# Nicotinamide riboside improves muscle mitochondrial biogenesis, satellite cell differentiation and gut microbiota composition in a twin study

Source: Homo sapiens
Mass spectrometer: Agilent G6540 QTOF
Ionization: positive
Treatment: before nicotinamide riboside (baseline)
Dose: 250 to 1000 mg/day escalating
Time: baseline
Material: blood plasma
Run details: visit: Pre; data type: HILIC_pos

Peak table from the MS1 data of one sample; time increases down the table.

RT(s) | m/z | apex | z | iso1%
96 | 902.538 | 6.4e2 | - | -
96 | 579.345 | 4.4e2 | - | -
96 | 842.513 | 4.3e2 | - | -
97 | 324.156 | 1.2e3 | - | -
97 | 492.346 | 8.6e2 | - | -
97 | 578.416 | 4.4e2 | - | -
97 | 466.293 | 1.6e3 | 1 | 34
97 | 377.327 | 1.1e3 | - | -
97 | 585.231 | 6.3e2 | - | -
97 | 848.568 | 4.8e2 | - | -
98 | 257.150 | 1.3e3 | - | -
98 | 578.344 | 9.3e2 | - | -
98 | 540.368 | 7.0e2 | - | -
98 | 541.370 | 4.0e2 | - | -
99 | 586.349 | 2.4e3 | 1 | 29
99 | 497.421 | 8.8e2 | - | -
99 | 566.324 | 7.9e2 | - | -
99 | 588.363 | 6.6e2 | - | -
99 | 732.551 | 6.6e2 | - | -
99 | 587.351 | 5.3e2 | - | -
99 | 300.206 | 5.1e2 | - | -
99 | 155.117 | 4.7e2 | - | -
99 | 585.473 | 4.5e2 | - | -
99 | 257.226 | 4.1e2 | - | -
99 | 454.330 | 2.2e3 | 1 | 39
99 | 337.142 | 1.1e3 | - | -
99 | 226.180 | 1.1e3 | - | -
99 | 122.054 | 7.1e2 | - | -
99 | 538.538 | 4.6e2 | - | -
99 | 266.223 | 4.5e2 | - | -
99 | 539.359 | 4.3e2 | - | -
100 | 228.196 | 2.7e3 | - | -
100 | 381.344 | 5.6e2 | - | -
100 | 702.533 | 4.9e2 | - | -
100 | 364.342 | 1.2e3 | - | -
100 | 336.320 | 6.5e2 | - | -
100 | 213.195 | 5.8e2 | - | -
100 | 90.935 | 5.5e2 | - | -
100 | 931.648 | 5.3e2 | - | -
100 | 606.313 | 4.0e2 | - | -
100 | 119.090 | 4.0e2 | - | -
101 | 488.311 | 2.1e3 | 1 | 33
101 | 564.366 | 1.0e3 | 1 | 50
101 | 131.117 | 8.1e2 | - | -
101 | 114.089 | 7.3e2 | - | -
101 | 354.340 | 4.6e2 | - | -
101 | 798.560 | 4.5e2 | - | -
101 | 242.223 | 4.3e2 | - | -
102 | 556.303 | 1.3e3 | - | -
102 | 615.486 | 6.2e2 | - | -
102 | 193.142 | 5.5e2 | - | -
102 | 710.204 | 4.1e2 | - | -
102 | 143.118 | 2.1e3 | - | -
102 | 336.313 | 8.3e2 | - | -
102 | 391.285 | 6.0e2 | - | -
102 | 757.555 | 5.4e2 | - | -
102 | 672.522 | 4.8e2 | - | -
102 | 372.272 | 4.8e2 | - | -
103 | 112.087 | 2.1e3 | - | -
103 | 666.399 | 1.2e3 | 1 | 55
103 | 312.157 | 8.5e2 | - | -
103 | 890.572 | 7.5e2 | - | -
103 | 154.073 | 5.3e2 | - | -
103 | 567.329 | 4.2e2 | - | -
104 | 526.431 | 3.3e3 | - | -
104 | 486.295 | 2.0e3 | 1 | 32
104 | 440.279 | 1.6e3 | - | -
104 | 70.065 | 9.2e2 | - | -
104 | 692.413 | 8.4e2 | 1 | 56
104 | 548.275 | 5.0e2 | - | -
104 | 300.201 | 5.0e2 | - | -
104 | 325.204 | 4.9e2 | - | -
104 | 582.374 | 4.4e2 | - | -
104 | 575.314 | 4.0e2 | - | -
104 | 526.292 | 2.6e3 | 1 | 31
104 | 582.317 | 8.5e2 | - | -
104 | 267.664 | 6.1e2 | - | -
104 | 528.309 | 6.1e2 | - | -
104 | 358.091 | 5.1e2 | - | -
105 | 151.096 | 2.5e3 | - | -
105 | 452.313 | 1.7e3 | 1 | 36
105 | 556.301 | 1.1e3 | - | -
105 | 524.273 | 8.3e2 | - | -
105 | 382.378 | 6.5e2 | - | -
105 | 783.568 | 4.3e2 | - | -
105 | 474.296 | 4.0e2 | - | -
105 | 502.292 | 2.7e3 | 1 | 28
105 | 574.312 | 1.0e3 | - | -
105 | 322.285 | 6.1e2 | - | -
105 | 540.305 | 5.1e2 | - | -
105 | 364.304 | 4.9e2 | - | -
105 | 183.111 | 4.4e2 | - | -
105 | 340.745 | 4.4e2 | - | -
105 | 585.228 | 4.3e2 | - | -
105 | 214.180 | 4.1e2 | - | -
105 | 206.191 | 4.1e2 | - | -
106 | 319.284 | 4.5e2 | - | -
107 | 276.195 | 1.5e3 | - | -
107 | 109.076 | 8.7e2 | - | -
107 | 351.327 | 8.0e2 | - | -
